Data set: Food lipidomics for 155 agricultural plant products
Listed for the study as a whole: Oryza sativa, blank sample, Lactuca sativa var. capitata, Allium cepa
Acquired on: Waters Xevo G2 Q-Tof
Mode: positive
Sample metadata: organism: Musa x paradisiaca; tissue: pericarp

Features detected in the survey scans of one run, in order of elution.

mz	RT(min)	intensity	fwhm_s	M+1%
695.4615	6.99	3.7e2	10	-
139.1228	6.99	3.3e2	8	-
147.9313	7.00	1.5e3	10	-
170.1263	7.00	9.2e2	3	-
1468.0329	7.00	8.4e2	3	-
687.6166	7.00	6.4e2	4	-
743.6606	7.00	5.7e2	4	-
759.5918	7.00	5.4e2	3	-
725.6862	7.00	4.1e2	5	-
716.5322	7.00	4.0e2	3	-
151.1245	7.00	4.0e2	2	-
689.4797	7.00	3.0e2	2	-
681.5962	7.00	1.3e3	1	-
752.7017	7.00	9.1e2	1	-
807.7355	7.00	9.1e2	6	60
425.3972	7.00	7.2e2	3	-
793.6827	7.00	6.8e2	8	-
1028.8486	7.00	6.6e2	3	-
755.7072	7.00	4.9e2	2	-
715.6596	7.00	4.7e2	2	-
167.0333	7.00	4.4e2	9	-
656.5917	7.00	4.3e2	4	-
1029.8342	7.00	4.1e2	3	-
129.0995	7.00	4.1e2	3	-
728.6163	7.00	4.1e2	10	-
520.5198	7.00	3.5e2	2	-
806.6622	7.00	3.1e2	2	-
848.2918	7.01	1.1e3	6	-
727.6237	7.01	9.4e2	3	-
772.7128	7.01	7.1e2	3	-
725.6630	7.01	5.5e2	5	-
751.7080	7.01	5.5e2	4	-
582.5408	7.01	4.3e2	3	-
544.5141	7.01	3.4e2	4	-
744.6680	7.02	3.9e2	3	-
712.4800	7.02	3.6e2	11	-
713.6118	7.02	3.2e2	4	-
1464.9910	7.02	3.0e2	8	-
219.1716	7.02	2.9e2	4	-
754.7061	7.03	1.7e3	6	-
